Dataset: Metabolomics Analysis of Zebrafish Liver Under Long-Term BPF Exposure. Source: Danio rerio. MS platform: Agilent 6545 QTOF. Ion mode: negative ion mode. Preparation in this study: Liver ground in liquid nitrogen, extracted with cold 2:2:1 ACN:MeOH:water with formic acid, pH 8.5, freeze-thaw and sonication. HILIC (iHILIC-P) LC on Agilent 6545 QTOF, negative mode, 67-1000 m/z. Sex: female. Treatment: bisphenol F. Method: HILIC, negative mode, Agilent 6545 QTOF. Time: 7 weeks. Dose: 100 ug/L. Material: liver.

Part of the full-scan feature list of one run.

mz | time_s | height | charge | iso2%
322.0 | 456 | 5.8e2 | - | -
305.0 | 456 | 4.9e2 | - | -
207.0 | 457 | 4.0e3 | 1 | -
153.0 | 457 | 2.1e3 | - | -
135.0 | 458 | 4.2e3 | - | -
357.0 | 459 | 9.9e2 | - | -
259.0 | 460 | 2.2e3 | - | -
91.0 | 462 | 1.8e3 | - | -
445.1 | 465 | 6.0e2 | - | -
289.0 | 466 | 1.1e3 | - | -
221.1 | 468 | 1.6e3 | - | -
91.0 | 469 | 1.7e3 | - | -
565.1 | 470 | 3.3e4 | 1 | 2
665.2 | 473 | 4.7e3 | 1 | 7
91.0 | 475 | 1.6e3 | - | -
362.1 | 476 | 1.7e3 | - | -
403.0 | 476 | 1.5e3 | - | -
169.0 | 477 | 1.8e4 | 1 | 4
149.0 | 480 | 5.7e2 | - | -
185.0 | 481 | 1.0e3 | - | -
554.1 | 481 | 6.0e2 | - | -
519.1 | 483 | 8.4e2 | - | -
259.0 | 484 | 5.9e3 | 1 | -
358.9 | 484 | 4.3e2 | - | -
506.0 | 485 | 2.7e3 | - | -
357.0 | 486 | 3.5e3 | - | -
139.0 | 488 | 1.9e3 | - | -
91.0 | 488 | 1.6e3 | - | -
173.0 | 491 | 6.5e2 | - | -
351.1 | 492 | 9.2e2 | - | -
742.1 | 493 | 4.7e2 | - | -
97.0 | 495 | 3.4e4 | - | -
80.0 | 495 | 8.7e2 | - | -
194.9 | 496 | 2.5e4 | 1 | 7
99.0 | 496 | 1.2e3 | - | -
174.9 | 497 | 1.5e3 | - | -
264.9 | 498 | 2.8e3 | - | -
176.9 | 498 | 4.4e2 | - | -
79.0 | 499 | 1.2e3 | - | -
744.1 | 499 | 1.2e3 | 1 | -
283.0 | 499 | 6.1e2 | - | -
167.0 | 500 | 2.1e3 | - | -
371.5 | 500 | 1.5e3 | - | -
588.1 | 500 | 6.4e2 | - | -
252.9 | 501 | 6.2e2 | - | -
270.9 | 502 | 9.5e2 | - | -
89.0 | 503 | 2.7e3 | - | -
91.0 | 503 | 1.5e3 | - | -
245.0 | 503 | 4.6e2 | - | -
84.0 | 504 | 4.7e3 | - | -
194.9 | 507 | 1.1e3 | - | -
116.9 | 507 | 9.3e2 | - | -
83.0 | 507 | 5.2e2 | - | -
91.0 | 508 | 1.6e3 | - | -
189.0 | 510 | 2.5e3 | - | -
97.0 | 512 | 7.0e2 | - | -
91.0 | 514 | 1.8e3 | - | -
611.1 | 515 | 4.1e3 | 1 | 12
305.1 | 515 | 1.2e3 | 1 | -
442.0 | 515 | 6.0e2 | - | -
173.0 | 521 | 1.1e3 | - | -
91.0 | 535 | 1.6e3 | - | -
101.0 | 536 | 4.7e3 | - | -
145.0 | 536 | 1.0e3 | - | -
182.9 | 539 | 1.5e3 | - | -
579.0 | 539 | 1.5e3 | - | -
198.9 | 543 | 7.7e3 | - | -
238.9 | 543 | 8.7e2 | - | -
156.9 | 543 | 8.2e2 | - | -
260.9 | 543 | 6.9e2 | - | -
117.0 | 544 | 5.2e4 | 1 | 5
161.0 | 544 | 1.6e4 | 1 | 6
73.0 | 544 | 1.5e4 | - | -
154.9 | 544 | 5.2e3 | - | -
236.9 | 544 | 4.4e3 | - | -
298.9 | 544 | 1.5e3 | - | -
336.8 | 544 | 1.2e3 | - | -
292.8 | 544 | 7.2e2 | - | -
200.9 | 545 | 1.4e3 | - | -
75.0 | 545 | 1.3e3 | - | -
276.9 | 545 | 7.0e2 | - | -
222.9 | 546 | 4.5e2 | - | -
220.9 | 547 | 3.0e3 | - | -
320.8 | 547 | 6.6e2 | - | -
140.9 | 547 | 5.0e2 | - | -
138.9 | 548 | 5.8e3 | - | -
182.9 | 548 | 5.3e3 | - | -
282.9 | 548 | 5.4e2 | - | -
166.9 | 549 | 4.9e2 | - | -
145.0 | 550 | 2.6e3 | - | -
204.9 | 550 | 2.2e3 | - | -
101.0 | 551 | 1.6e4 | - | -
167.0 | 551 | 2.1e3 | - | -
85.0 | 551 | 5.1e2 | - | -
244.9 | 551 | 4.3e2 | - | -
123.0 | 552 | 3.6e3 | - | -
188.9 | 552 | 8.8e2 | - | -
91.0 | 559 | 1.6e3 | - | -
145.1 | 559 | 1.1e3 | - | -
173.1 | 565 | 1.2e3 | - | -
